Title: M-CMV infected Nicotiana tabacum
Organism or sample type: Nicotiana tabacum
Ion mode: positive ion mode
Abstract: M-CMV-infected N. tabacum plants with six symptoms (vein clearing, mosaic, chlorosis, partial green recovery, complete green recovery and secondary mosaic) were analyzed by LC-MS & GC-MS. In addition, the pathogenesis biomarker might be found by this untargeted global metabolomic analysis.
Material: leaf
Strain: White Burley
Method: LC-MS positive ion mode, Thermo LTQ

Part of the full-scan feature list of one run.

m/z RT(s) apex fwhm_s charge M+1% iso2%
930.0 349 1.9e4 7 - - -
891.1 349 1.7e4 7 - - -
938.5 349 1.6e4 9 - - -
802.1 349 1.3e4 3 - - -
293.3 349 1.1e4 11 - - -
935.9 350 3.3e4 7 - - -
844.7 350 2.1e4 10 - - -
966.3 350 1.5e4 3 - - -
820.0 350 1.2e4 4 - - -
822.1 350 1.2e4 5 - - -
922.6 350 1.6e4 4 - - -
359.7 350 1.5e4 2 - - -
881.8 351 3.9e4 25 1 69 -
924.7 351 2.7e4 10 - - -
952.8 351 1.4e4 5 - - -
921.7 351 1.3e4 8 - - -
408.5 351 1.1e4 3 - - -
901.7 351 3.5e4 17 - - -
365.5 351 1.4e4 4 - - -
228.2 351 1.3e4 3 - - -
320.4 351 1.3e4 2 - - -
430.6 351 1.2e4 4 - - -
782.6 351 1.2e4 16 - - -
360.2 352 4.3e4 4 1 29 -
923.7 352 3.8e4 7 - - -
814.8 352 2.5e4 7 - - -
813.8 352 2.3e4 3 - - -
815.9 352 2.1e4 5 - - -
765.7 352 2.1e4 7 - - -
789.8 352 1.3e4 10 - - -
820.8 352 1.2e4 9 - - -
638.5 352 3.8e4 21 - - -
429.5 352 2.1e4 3 - - -
885.0 352 1.6e4 7 - - -
839.6 352 1.5e4 3 - - -
927.3 352 1.3e4 3 - - -
870.0 352 1.3e4 10 - - -
917.3 352 1.2e4 6 - - -
837.6 352 1.2e4 2 - - -
818.5 352 1.1e4 3 - - -
857.1 352 1.1e4 6 - - -
906.3 353 4.2e4 10 - - -
838.8 353 2.9e4 6 1 49 -
776.0 353 2.4e4 3 1 57 -
642.2 353 2.4e4 4 1 55 -
857.7 353 1.5e4 7 - - -
197.3 353 1.4e4 10 - - -
754.6 353 1.4e4 5 - - -
928.9 353 1.2e4 8 - - -
362.4 353 1.2e4 7 - - -
367.5 353 1.1e4 5 - - -
643.8 354 2.8e4 7 1 48 -
641.9 354 2.7e4 2 1 48 -
666.9 354 1.9e4 5 - - -
931.2 354 1.6e4 7 - - -
640.6 354 1.4e4 14 - - -
197.1 354 1.3e4 5 - - -
800.8 354 1.2e4 8 - - -
880.4 354 5.8e4 9 - - -
821.8 354 1.2e4 9 - - -
798.3 355 5.6e4 4 1 62 27
862.7 355 2.4e4 5 - - -
816.7 355 1.9e4 6 - - -
683.8 355 1.2e4 8 - - -
726.4 355 1.2e4 7 - - -
940.9 355 1.2e4 5 - - -
927.9 355 1.1e4 7 - - -
716.3 355 1.1e4 9 - - -
833.8 355 1.3e4 8 - - -
884.7 355 1.3e4 13 - - -
755.6 356 1.2e4 7 - - -
568.6 356 1.1e4 2 - - -
160.3 356 2.4e4 4 - - -
667.8 356 1.7e4 7 1 66 -
812.8 356 1.5e4 5 - - -
895.6 356 1.2e4 5 - - -
906.9 357 3.7e4 6 - - -
645.8 357 1.4e4 6 - - -
783.8 357 1.3e4 6 - - -
897.9 357 1.3e4 3 - - -
819.5 357 1.3e4 5 - - -
681.2 357 2.2e4 4 - - -
967.8 357 3.5e4 5 1 56 -
975.4 357 2.4e4 4 - - -
883.8 357 2.3e4 9 - - -
837.6 357 1.5e4 4 - - -
784.7 358 4.9e4 4 - - -
663.6 358 4.8e4 3 1 36 -
785.9 358 4.5e4 3 - - -
962.8 358 3.5e4 4 1 71 -
381.4 358 3.1e4 2 - - -
770.6 358 2.9e4 3 - - -
882.9 358 2.4e4 10 - - -
837.0 358 2.3e4 8 1 64 -
369.4 358 2.2e4 2 - - -
894.3 358 1.9e4 4 - - -
922.9 358 1.8e4 10 - - -
602.1 358 1.7e4 2 - - -
665.7 358 1.5e4 3 - - -
896.6 358 1.4e4 9 - - -
965.7 358 1.2e4 3 - - -
891.8 358 1.2e4 11 - - -
879.9 358 5.4e4 10 - - -
680.2 358 5.2e4 3 - - -
306.3 358 2.8e4 3 - - -
934.7 358 2.3e4 2 - - -
957.6 358 2.0e4 3 1 30 -
946.7 358 1.9e4 4 - - -
437.6 358 1.5e4 4 - - -
548.4 358 1.5e4 2 - - -
375.1 358 1.5e4 3 - - -
744.6 358 1.4e4 15 1 67 -
764.5 358 1.3e4 9 - - -
374.3 358 1.3e4 4 - - -
813.7 359 1.8e4 6 - - -
758.0 359 1.3e4 3 - - -
961.9 359 5.3e4 3 - - -
956.3 359 2.2e4 4 - - -
613.7 360 3.2e4 5 - - -
614.7 360 2.1e4 5 - - -
216.2 360 1.2e4 14 - - -
865.3 360 5.2e4 3 1 57 20
407.4 360 4.0e4 3 - - -
933.1 360 3.7e4 2 - - -
310.5 360 3.2e4 3 - - -
803.0 360 2.8e4 3 - - -
407.9 360 2.6e4 2 - - -
685.7 360 1.8e4 6 1 55 -
766.6 360 1.3e4 2 - - -
991.2 360 1.4e4 4 - - -
371.3 361 1.7e4 3 - - -
393.4 361 2.8e4 3 - - -
864.7 361 1.5e4 6 - - -
538.4 361 1.3e4 14 - - -
971.8 361 1.2e4 4 - - -
733.7 362 2.4e4 3 1 60 -
970.1 362 2.3e4 3 1 87 -
936.2 362 1.5e4 2 - - -
341.5 362 1.3e4 2 - - -
947.1 362 1.2e4 5 - - -
728.2 362 1.2e4 3 - - -
782.7 362 1.2e4 5 - - -
220.1 362 1.1e4 5 - - -
449.3 362 6.1e4 2 1 20 -
713.9 362 4.7e4 3 - - -
705.8 362 3.1e4 5 - - -
658.4 362 3.1e4 3 - - -
609.6 362 2.5e4 4 - - -
883.5 362 2.2e4 4 - - -
397.4 362 1.9e4 1 - - -
443.6 362 1.9e4 2 - - -
703.5 362 1.7e4 7 - - -
927.8 362 1.6e4 7 - - -
579.0 362 1.6e4 2 - - -
516.8 362 1.3e4 3 - - -
858.8 362 1.1e4 19 - - -
905.2 363 3.7e4 5 - - -
607.9 363 3.5e4 4 - - -
659.4 363 2.2e4 3 1 67 -
639.5 363 2.0e4 20 - - -
882.9 363 1.9e4 7 - - -
767.1 363 1.5e4 7 1 53 -
878.8 363 3.7e4 15 - - -
900.7 363 2.5e4 6 - - -
860.9 363 1.6e4 7 - - -
939.7 363 1.1e4 3 - - -
303.4 363 3.7e4 2 - - -
602.4 363 3.6e4 3 - - -
933.8 363 2.6e4 4 - - -
271.3 363 1.7e4 4 - - -
289.2 363 1.7e4 2 - - -
217.1 363 1.5e4 5 - - -
836.7 363 1.4e4 5 - - -
987.7 363 1.2e4 5 - - -
904.7 364 4.1e4 3 - - -
850.7 364 3.9e4 37 - - -
851.8 364 3.7e4 4 - - -
853.8 364 2.5e4 7 - - -
743.6 364 2.4e4 5 - - -
706.9 364 2.2e4 4 1 39 -
918.7 364 1.7e4 8 1 82 -
916.8 364 1.4e4 4 - - -
241.3 364 1.2e4 4 - - -
432.2 364 1.1e4 4 - - -
877.8 364 6.1e4 25 - - -
849.9 364 3.7e4 5 - - -
462.4 364 2.5e4 3 1 36 -
336.4 364 2.1e4 2 - - -
767.5 364 1.9e4 4 - - -
149.0 364 1.4e4 4 - - -
212.3 364 1.2e4 4 - - -
880.5 365 6.7e4 5 - - -
766.1 365 2.9e4 4 - - -
930.0 365 2.2e4 4 - - -
822.6 365 1.3e4 6 - - -
922.6 365 1.2e4 6 - - -
835.6 365 1.2e4 5 - - -
785.9 365 1.2e4 3 - - -
946.2 365 1.1e4 5 - - -
852.8 365 2.7e4 18 - - -
